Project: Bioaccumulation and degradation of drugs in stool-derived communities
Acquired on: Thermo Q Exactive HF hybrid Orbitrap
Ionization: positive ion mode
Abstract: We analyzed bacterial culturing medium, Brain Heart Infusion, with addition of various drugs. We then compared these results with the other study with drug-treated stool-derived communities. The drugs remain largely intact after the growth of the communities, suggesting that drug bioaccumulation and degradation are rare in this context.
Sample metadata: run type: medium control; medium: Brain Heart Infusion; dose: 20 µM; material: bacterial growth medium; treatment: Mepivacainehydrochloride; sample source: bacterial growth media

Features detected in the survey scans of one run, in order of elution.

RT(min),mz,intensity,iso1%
2.74,234.1236,5.0e5,-
2.74,224.1128,4.9e5,-
2.74,472.2042,4.9e5,-
2.74,424.1930,4.8e5,-
2.74,406.1824,4.7e5,-
2.74,373.1356,4.2e5,-
2.74,438.2349,4.2e5,-
2.74,91.8030,4.1e5,-
2.74,280.1672,3.6e5,-
2.74,225.1235,3.6e5,-
2.75,310.1399,3.0e6,-
2.75,595.3199,1.9e6,30
2.75,263.1140,1.7e6,-
2.75,316.1505,1.6e6,-
2.75,231.1107,1.5e6,-
2.75,129.1023,1.3e6,-
2.75,478.2302,1.3e6,28
2.75,275.1351,1.3e6,-
2.75,543.2774,1.2e6,-
2.75,375.2391,1.1e6,-
2.75,328.1977,9.0e5,-
2.75,284.1219,8.5e5,-
2.75,64.7019,8.3e5,-
2.75,218.1138,8.0e5,-
2.75,474.3286,7.4e5,-
2.75,242.1249,7.0e5,-
2.75,295.2494,6.8e5,-
2.75,322.1435,6.1e5,-
2.75,638.4238,5.6e5,-
2.75,319.7156,5.4e5,-
2.75,64.7030,5.1e5,-
2.75,540.3180,4.7e5,-
2.75,476.2626,4.5e5,-
2.75,388.1952,4.5e5,-
2.75,490.2510,4.2e5,-
2.75,661.2860,4.2e5,-
2.75,475.2521,4.1e5,-
2.75,363.1873,4.1e5,-
2.75,457.2412,3.9e5,-
2.75,61.0402,3.5e5,-
2.75,359.2654,4.0e6,22
2.75,437.2510,3.7e6,-
2.75,573.3144,2.5e6,28
2.75,357.2497,2.0e6,16
2.75,361.2085,1.1e6,-
2.75,659.3369,1.0e6,-
2.75,562.2723,8.4e5,-
2.75,674.2992,6.7e5,-
2.75,265.1297,6.3e5,-
2.75,193.1317,6.1e5,-
2.75,279.1454,5.7e5,-
2.75,557.2934,5.7e5,-
2.75,496.7617,5.3e5,-
2.75,326.1348,5.1e5,-
2.75,654.8627,5.0e5,61
2.75,611.3152,3.8e5,-
2.75,476.2356,3.6e5,-
2.76,336.2282,4.1e6,-
2.76,142.0976,3.8e6,-
2.76,374.6887,3.7e6,77
2.76,345.2498,2.7e6,-
2.76,360.1502,2.5e6,-
2.76,422.2495,2.0e6,-
2.76,557.3659,1.6e6,34
2.76,687.3335,1.4e6,79
2.76,446.2246,1.2e6,-
2.76,287.1171,1.1e6,-
2.76,385.2560,8.3e5,-
2.76,254.6478,6.3e5,-
2.76,248.1131,4.4e5,-
2.76,274.1766,4.1e5,-
2.77,465.1653,4.8e6,-
2.77,149.0267,4.6e6,-
2.77,334.1609,4.1e6,15
2.77,368.2297,2.7e6,-
2.77,253.0934,2.5e6,-
2.77,383.2038,2.2e6,-
2.77,233.1498,1.9e6,-
2.77,653.3620,1.7e6,-
2.77,357.1883,1.5e6,-
2.77,722.3177,1.5e6,32
2.77,304.1616,1.5e6,-
2.77,432.2082,9.5e5,-
2.77,170.1652,8.8e5,-
2.77,179.1285,7.8e5,-
2.77,334.1437,7.5e5,-
2.77,499.2589,7.1e5,80
2.77,166.0615,6.7e5,-
2.77,409.1820,5.6e5,-
2.77,429.7314,5.5e5,-
2.77,647.3250,4.7e5,-
2.78,376.1717,2.8e6,23
2.78,231.0977,2.3e6,-
2.78,364.1615,2.3e6,-
2.78,274.0920,1.8e6,-
2.78,502.2512,1.3e6,-
2.78,328.6936,1.2e6,49
2.78,502.2165,9.1e5,-
2.78,180.0866,8.3e5,-
2.78,303.1454,7.7e5,-
2.78,253.1295,6.1e5,-
2.78,454.1933,6.0e5,-
2.78,484.2665,4.7e5,-
2.78,502.3233,4.1e5,-
2.78,230.1862,4.6e6,-
2.78,340.1979,3.7e6,-
2.78,263.1063,2.9e6,-
2.78,423.2600,1.4e6,-
2.78,543.2544,1.3e6,-
2.78,296.0655,1.0e6,-
2.78,693.2491,8.6e5,-
2.78,623.3160,8.4e5,-
2.78,98.9847,6.1e5,-
2.79,184.0733,3.6e6,-
2.79,389.2033,3.6e6,-
2.79,656.3800,3.4e6,35
2.79,545.3075,2.6e6,-
2.79,519.2296,2.2e6,-
2.79,198.1237,1.4e6,-
2.79,265.0850,1.4e6,-
2.79,64.7776,1.3e6,-
2.79,361.1979,1.3e6,-
2.79,259.2757,1.1e6,-
2.79,64.7787,9.7e5,-
2.79,256.9524,9.5e5,-
2.79,433.1930,8.2e5,-
2.79,333.1656,8.1e5,-
2.79,327.1664,7.3e5,-
2.79,182.9852,5.7e5,-
2.79,136.0618,5.5e5,-
2.79,95.0495,3.9e5,-
2.79,79.0217,3.6e6,-
2.79,125.0003,2.4e6,-
2.79,329.1822,2.3e6,-
2.79,477.2193,2.1e6,-
2.79,252.1709,1.8e6,-
2.79,650.3672,1.1e6,-
2.79,227.1027,1.0e6,-
2.79,523.2258,7.8e5,-
2.79,449.2239,6.8e5,-
2.79,424.2192,6.8e5,-
2.79,467.2614,6.7e5,-
2.79,573.2883,6.6e5,-
2.79,303.1550,6.5e5,-
2.79,460.3130,6.3e5,-
2.79,390.7524,5.0e5,-
2.79,166.0642,5.0e5,-
2.80,109.0690,3.6e6,-
2.80,325.0430,1.7e6,-
2.80,551.2850,1.5e6,-
2.80,342.0699,1.3e6,-
2.80,83.0608,1.1e6,-
2.80,292.1501,1.0e6,-
2.80,608.2958,9.5e5,-
2.80,440.2254,9.4e5,-
2.80,226.1551,8.3e5,-
2.80,391.1824,8.1e5,-
2.80,780.4972,8.0e5,-
2.80,423.2353,7.4e5,-
2.80,598.3921,7.3e5,-
2.80,213.0160,7.2e5,-
2.80,442.2775,6.3e5,-
2.80,836.9301,5.5e5,-
2.80,577.2823,5.3e5,-
2.81,102.0551,4.1e6,-
2.81,333.1921,2.8e6,18
2.81,239.1505,8.7e5,-
2.81,61.0317,8.7e5,-
2.81,259.1293,8.6e5,-
2.81,438.2542,8.6e5,-
2.81,61.0326,6.8e5,-
2.81,430.2774,6.8e5,-
2.81,606.2619,6.4e5,-
2.81,245.1263,6.3e5,-
2.81,297.1080,6.0e5,-
2.81,72.0511,5.0e5,-
2.81,488.3074,4.4e5,-
2.81,63.2043,4.4e5,-
2.81,338.1829,4.3e5,-
2.81,604.3550,4.0e5,-
2.81,362.1560,2.6e6,-
2.81,588.2989,1.7e6,-
2.81,192.0867,1.4e6,-
2.81,199.0826,1.3e6,-
2.81,274.1397,1.2e6,-
2.81,155.0427,9.5e5,-
2.81,134.0579,9.2e5,-
2.81,74.0242,8.1e5,-
2.81,98.0240,7.7e5,-
2.81,504.2299,7.6e5,-
2.81,377.2034,7.3e5,-
2.81,70.0293,6.8e5,-
2.81,72.0500,6.6e5,-
2.81,65.0496,6.2e5,-
2.81,479.2713,6.1e5,-
2.81,63.2034,5.1e5,-
2.81,287.1353,4.4e5,-
2.82,319.1401,2.7e6,-
2.82,151.0794,2.6e6,-
2.82,302.1348,2.6e6,-
2.82,428.2866,1.8e6,-
2.82,248.1241,1.6e6,-
2.82,453.2459,1.5e6,-
2.82,162.0761,1.4e6,-
2.82,393.2249,1.3e6,-
2.82,436.2406,1.3e6,-
2.82,398.2039,1.2e6,-
2.82,299.1006,1.1e6,-
2.82,531.2776,8.7e5,-
2.82,150.0762,8.5e5,-
2.82,65.0485,8.2e5,-
2.82,457.2403,7.7e5,-
2.82,395.2292,7.7e5,-
2.82,408.1976,7.7e5,-
2.82,359.1558,7.2e5,-
2.82,377.2214,5.9e5,-
2.82,148.5665,5.7e5,-
2.82,354.2024,5.4e5,-
2.82,486.2335,5.3e5,-
2.82,261.1941,5.2e5,-
2.82,483.2563,5.1e5,-
2.82,202.1227,4.5e5,-
2.82,551.2931,4.4e5,-
2.82,414.2101,4.0e5,-
2.82,188.1758,4.7e6,-
2.82,359.2403,3.5e6,22
2.82,389.2508,3.3e6,16
2.82,385.1291,3.0e6,-
2.82,201.0871,3.0e6,-
2.82,620.2774,2.7e6,-
2.82,678.3212,2.3e6,34
2.82,275.1253,2.0e6,-
2.82,149.0576,1.6e6,-
2.82,343.1725,1.5e6,-
2.82,189.0870,1.3e6,-
2.82,402.2714,1.3e6,-
2.82,419.1774,1.1e6,-
2.82,370.2084,9.8e5,-
2.82,131.0341,9.7e5,-
2.82,387.1991,9.1e5,-
2.82,599.8565,8.9e5,-
2.82,289.1508,8.9e5,-
2.82,371.2402,8.1e5,-
2.82,388.2193,8.0e5,-
2.82,417.1986,7.4e5,-
2.82,509.2723,6.9e5,-
2.82,156.0769,6.7e5,-
2.82,85.0288,6.2e5,-
2.82,313.1434,5.4e5,-
2.82,446.2975,5.3e5,-
2.82,337.1607,3.9e5,-
2.82,513.3392,3.9e5,-
2.83,159.0765,4.5e6,7
2.83,301.1508,3.6e6,-
2.83,282.1185,2.7e6,-
2.83,566.2937,2.5e6,-
2.83,238.1550,2.4e6,-
2.83,283.6504,1.6e6,40
2.83,373.2559,1.3e6,-
2.83,354.2135,1.2e6,-
2.83,113.0712,5.6e5,-
2.83,422.2400,5.5e5,-
2.83,324.6625,5.0e5,-
2.83,241.6577,4.4e5,-
2.83,114.0664,4.0e5,-
2.83,494.2728,4.0e5,-
2.84,203.1392,3.9e6,-
2.84,204.0979,2.7e6,-
2.84,458.2243,2.4e6,21
2.84,364.1535,1.9e6,-
2.84,131.1293,1.9e6,-
2.84,198.0526,1.6e6,-
2.84,379.2087,1.4e6,-
2.84,447.2276,1.4e6,55
2.84,408.2342,1.2e6,-
2.84,359.1925,1.2e6,-
2.84,365.2186,9.1e5,-
2.84,218.1864,8.6e5,-
2.84,228.1707,7.4e5,-
2.84,254.1501,5.9e5,-
2.84,99.3035,5.3e5,-
2.84,474.2918,4.4e5,-
2.84,418.1930,4.2e5,-
2.84,499.3244,3.8e5,-
2.84,454.2359,3.8e5,-
2.84,99.3054,3.6e5,-
2.85,326.1824,3.9e6,20
2.85,274.2125,3.1e6,-
2.85,454.3026,2.9e6,29
2.85,227.6549,2.1e6,-
2.85,212.1394,1.7e6,-
2.85,211.1077,1.7e6,-
2.85,415.1939,1.6e6,-
2.85,374.2036,7.7e5,-
2.85,650.3656,5.8e5,-
2.85,360.2241,5.7e5,-
2.85,264.1081,5.5e5,-
2.85,137.6100,5.3e5,-
2.85,238.0451,5.2e5,-
2.85,189.1235,4.4e5,-
2.85,287.1713,3.6e5,-
2.85,290.1347,4.4e6,12
2.85,170.0925,4.3e6,8
2.85,552.2303,4.2e6,30
2.85,644.3074,3.8e6,33
2.85,341.2184,3.1e6,-
2.85,723.3647,2.4e6,99
2.85,713.4193,2.4e6,35
2.85,315.1662,2.0e6,-
2.85,213.1711,1.5e6,-
2.85,511.2510,1.5e6,23
2.85,232.1291,8.0e5,-
2.85,385.2197,7.8e5,-
2.85,533.2678,6.9e5,62
2.85,164.1289,6.4e5,-
2.85,251.6528,4.8e5,-
2.85,173.0210,4.7e5,-
2.85,355.7137,4.4e5,-
2.86,463.2038,2.5e6,19
2.86,443.2182,2.2e6,31
2.86,387.1873,1.9e6,-
2.86,348.0705,1.8e6,-
2.86,403.2301,1.6e6,21
2.86,450.2569,1.5e6,-
2.86,278.1348,1.4e6,-
2.86,319.1501,1.4e6,-
2.86,519.2935,1.3e6,-
2.86,502.2988,1.3e6,20
2.86,351.2030,1.3e6,-
2.86,343.2342,1.3e6,-
2.86,288.2279,1.0e6,-
2.86,679.6844,1.0e6,97
2.86,287.1172,9.6e5,-
2.86,157.1336,7.6e5,-
2.86,131.3327,6.8e5,-
2.86,373.1835,6.1e5,-
2.86,268.1656,6.0e5,-
2.86,427.2302,5.3e5,-
2.86,434.2245,5.2e5,-
2.86,131.3357,4.9e5,-
2.86,395.7451,4.6e5,-
2.86,405.7816,4.4e5,-
2.86,356.7216,4.0e5,-
2.86,260.1609,3.8e5,-
2.86,514.2987,3.6e5,-
2.86,182.9853,3.5e5,-
2.87,252.1079,3.9e6,11
2.87,600.2987,3.0e6,24
2.87,442.7477,2.8e6,44
2.87,428.2618,2.3e6,17
2.87,234.0973,2.1e6,-
2.87,365.1056,1.5e6,-
2.87,559.2724,1.2e6,-
2.87,409.2203,1.1e6,-
2.87,403.1823,1.1e6,-
2.87,428.2142,9.8e5,-
2.87,358.1721,9.4e5,-
2.87,318.1298,8.1e5,-
2.87,485.2354,8.1e5,-
2.87,409.2444,7.4e5,-
2.87,174.1602,7.2e5,-
2.87,507.2692,6.9e5,-
2.87,352.7265,6.6e5,-
2.87,596.3766,6.4e5,-
2.87,423.2233,6.3e5,-
2.87,488.2831,6.1e5,-
2.87,669.3570,5.5e5,-
2.87,529.3343,5.3e5,-
2.87,757.3752,4.6e5,-
2.87,452.2506,4.5e5,-
2.87,298.6922,4.3e5,-
2.87,402.1985,3.9e5,-
2.87,103.1233,3.6e5,-
2.87,346.2090,3.6e5,-
2.87,506.2459,3.4e5,-
2.87,405.1982,3.9e6,17
2.87,661.3314,3.2e6,105
2.87,416.2141,3.0e6,19
2.87,418.2661,2.0e6,-
2.87,724.3154,1.6e6,-
2.87,384.1878,1.3e6,-
2.87,198.0874,1.1e6,-
2.87,267.1012,1.0e6,-
2.87,300.1666,9.9e5,-
2.87,381.2135,9.1e5,-
2.87,325.1131,8.3e5,-
2.87,214.6345,7.4e5,-
2.87,372.1880,5.8e5,-
2.87,223.0746,4.4e5,-
2.87,473.3090,3.9e5,-
2.88,443.7430,3.7e6,50
2.88,414.2713,3.6e6,21
2.88,79.0217,3.4e6,-
2.88,375.2236,3.3e6,17
2.88,373.2447,3.3e6,-
2.88,375.2354,3.1e6,14
2.88,294.1673,2.5e6,-
2.88,187.1260,1.9e6,-
2.88,400.2556,1.7e6,-
2.88,617.6512,1.5e6,105
